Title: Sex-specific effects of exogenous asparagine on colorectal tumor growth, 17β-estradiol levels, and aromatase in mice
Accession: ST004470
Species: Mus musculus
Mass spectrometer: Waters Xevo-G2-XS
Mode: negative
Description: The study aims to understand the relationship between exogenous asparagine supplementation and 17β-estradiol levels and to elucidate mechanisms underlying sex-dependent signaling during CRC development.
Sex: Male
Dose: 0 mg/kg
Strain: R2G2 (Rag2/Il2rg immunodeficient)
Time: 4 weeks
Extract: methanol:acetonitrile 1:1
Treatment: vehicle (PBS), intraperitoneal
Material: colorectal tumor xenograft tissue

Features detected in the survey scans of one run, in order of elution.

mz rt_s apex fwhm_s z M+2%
1052.502 171 1.1e3 2 1 -
765.994 171 1.1e3 2 - -
517.989 171 1.1e3 9 - -
942.518 171 1.0e3 2 - -
801.338 171 1.0e3 9 - -
891.006 171 1.0e3 8 - -
1184.022 171 9.8e2 6 - -
604.995 171 9.7e2 8 - -
481.987 171 9.6e2 3 - -
1035.677 171 9.4e2 9 - -
839.332 171 1.9e3 9 - -
944.509 171 1.8e3 8 - -
1017.343 171 1.3e3 9 - -
909.333 171 1.1e3 2 - -
464.985 171 1.1e3 9 - -
172.095 171 1.0e3 3 - -
517.322 171 1.0e3 6 - -
765.564 172 2.8e3 7 1 55
715.572 172 1.4e3 5 - -
196.027 172 5.7e3 2 - -
406.272 172 1.3e3 3 - -
178.016 172 1.2e3 3 - -
1007.578 173 6.9e3 2 1 26
305.010 173 5.2e3 2 - -
326.991 173 2.8e3 1 - -
343.044 173 2.5e3 2 - -
574.423 173 1.9e3 5 1 -
775.592 173 1.8e3 4 - -
869.667 173 1.2e3 3 - -
860.690 173 1.1e3 1 - -
966.681 173 1.1e3 3 1 -
1005.566 173 1.1e3 2 - -
79.956 173 9.9e2 2 - -
136.890 173 9.8e2 4 - -
572.409 173 9.2e2 3 - -
190.035 173 7.4e3 2 - -
852.552 173 4.3e3 3 1 -
227.200 173 4.2e3 3 - -
310.044 173 3.9e3 3 - -
396.070 173 3.6e3 2 - -
255.229 173 3.3e3 3 1 -
134.893 173 2.8e3 5 - -
231.005 173 2.2e3 2 - -
161.007 173 1.9e3 7 - -
831.656 173 1.5e3 4 - -
789.609 173 1.3e3 4 - -
163.025 173 1.1e3 3 - -
965.675 173 1.0e3 8 - -
1006.689 173 9.7e2 8 - -
369.092 173 9.7e2 2 - -
279.037 173 6.6e3 7 - -
220.062 173 6.3e3 3 1 -
857.673 173 4.8e3 7 1 -
192.064 173 4.5e3 3 - -
134.045 173 2.7e3 4 - -
195.007 173 1.5e3 3 - -
795.492 173 1.5e3 4 1 -
187.060 173 1.3e3 3 - -
266.088 174 1.7e3 4 - -
312.092 174 1.4e3 5 - -
1012.616 174 1.1e3 3 1 -
776.588 174 9.7e2 3 - -
751.568 174 9.5e2 3 - -
191.018 174 9.0e2 10 - -
895.577 174 5.0e3 3 - -
255.232 174 3.0e3 2 - -
898.578 174 1.5e3 6 - -
837.594 174 1.0e3 3 1 -
225.186 174 9.5e2 2 - -
1053.620 174 1.1e3 3 1 63
144.044 174 1.0e3 21 - -
859.602 175 6.9e3 3 1 -
764.557 175 4.0e3 4 - -
831.646 175 1.1e3 3 - -
673.518 175 1.0e3 3 - -
733.549 175 7.9e3 3 1 -
544.375 175 3.7e3 3 1 -
216.050 175 3.3e3 3 - -
520.374 175 3.2e3 3 1 -
871.686 175 3.0e3 7 1 -
709.503 175 2.9e3 3 1 46
896.581 175 2.8e3 4 1 -
863.563 175 2.4e3 3 - -
873.701 175 1.8e3 8 1 -
114.029 175 1.6e3 5 - -
217.002 175 1.4e3 6 - -
129.017 175 1.0e3 6 - -
659.512 175 6.2e3 3 1 17
211.096 175 2.0e3 6 - -
657.494 175 1.5e3 3 1 -
731.530 175 1.5e3 3 1 -
351.056 175 1.5e3 5 - -
778.565 175 1.1e3 4 - -
167.105 175 1.0e3 4 - -
797.495 175 1.0e3 5 - -
792.569 175 9.2e2 2 1 -
157.035 176 5.1e3 5 - -
717.516 176 2.6e3 3 1 -
243.059 176 4.2e3 7 1 -
258.053 176 2.4e3 10 - -
804.577 176 1.8e3 9 1 35
552.365 176 1.6e3 4 1 -
818.587 176 1.3e3 9 1 -
283.050 176 1.0e3 7 - -
894.571 176 9.8e2 5 - -
776.548 176 9.8e2 7 - -
122.974 176 2.1e3 12 - -
830.592 176 1.0e3 10 - -
540.322 176 9.0e2 4 - -
181.049 177 3.2e3 4 - -
516.342 177 2.4e3 3 1 -
804.568 177 2.3e3 4 1 -
592.434 177 1.1e3 4 - -
550.349 177 4.4e3 3 1 -
564.363 177 2.5e3 3 - -
652.453 177 2.2e3 3 - -
406.194 177 1.1e3 3 - -
904.600 177 9.0e2 3 - -
602.343 177 1.6e3 3 1 -
103.039 177 1.4e3 9 - -
666.469 177 1.3e3 3 - -
700.519 177 1.1e3 4 - -
588.330 178 2.9e3 3 1 24
224.066 178 2.2e3 9 - -
906.611 178 2.0e3 5 - -
802.553 178 1.4e3 6 - -
778.555 178 1.3e3 3 - -
188.019 178 1.2e3 4 - -
794.532 178 1.1e3 4 - -
789.552 178 1.0e3 3 - -
568.359 178 5.1e3 3 - -
283.260 178 1.9e3 3 - -
410.154 178 1.6e3 3 - -
920.628 178 1.4e3 5 1 -
406.199 178 1.2e3 3 - -
248.971 178 6.1e3 29 - -
410.148 178 1.7e3 4 - -
514.305 178 1.5e3 3 1 -
199.169 178 1.3e3 3 - -
437.167 178 1.2e3 3 - -
478.326 178 1.2e3 3 - -
538.349 178 7.2e3 3 1 -
208.060 178 3.7e3 3 - -
556.320 178 2.1e3 3 1 61
1166.883 178 1.0e3 3 1 -
824.544 178 1.0e3 5 1 -
803.561 178 9.1e2 5 - -
506.322 179 6.0e3 3 1 -
525.334 179 3.1e3 3 - -
556.314 179 2.1e3 3 1 62
261.052 179 1.7e3 9 - -
624.422 179 1.2e3 3 1 -
905.519 179 1.9e3 3 - -
216.999 179 1.1e3 13 - -
869.550 179 3.5e3 4 1 -
983.646 179 1.4e3 3 1 -
766.509 179 1.0e3 3 1 -
907.530 180 4.0e3 4 1 -
927.619 180 2.7e3 3 1 -
832.511 180 2.4e3 4 - -
178.048 180 1.8e3 3 - -
723.495 180 1.5e3 7 - -
486.297 180 1.1e3 3 1 -
520.254 180 1.0e3 3 - -
176.000 180 1.0e3 6 - -
891.592 180 9.4e2 7 - -
578.344 180 7.7e3 3 1 -
462.519 180 5.5e3 2 - -
925.602 180 3.4e3 3 1 -
867.537 180 2.3e3 4 1 -
908.531 180 2.1e3 4 - -
871.562 180 2.0e3 4 - -
777.566 180 1.4e3 4 - -
981.629 180 9.9e2 3 1 -
502.293 180 9.9e2 4 - -
504.308 180 4.8e3 3 - -
808.515 180 2.3e3 4 1 -
279.229 180 2.0e3 10 - -
372.211 180 1.3e3 4 - -
121.028 180 1.1e3 23 - -
554.343 181 7.9e3 3 1 -
500.275 181 6.1e3 4 1 -
838.555 181 5.3e3 11 1 -
450.297 181 4.1e3 4 1 -
630.373 181 1.4e3 3 1 -
886.086 181 1.3e3 2 - -
212.222 181 1.2e3 13 - -
901.592 181 1.1e3 4 - -
953.537 181 9.7e2 5 1 -
899.585 182 4.2e3 3 - -
626.346 182 3.7e3 2 1 -
188.091 182 2.8e3 3 1 -
172.095 182 2.4e3 4 - -
616.360 182 1.6e3 3 1 27
609.394 182 1.5e3 4 - -
630.381 182 1.1e3 3 1 -
594.376 182 6.3e3 4 1 18
612.328 182 6.0e3 3 1 20
130.085 182 1.3e3 4 - -
139.982 182 1.2e3 4 - -
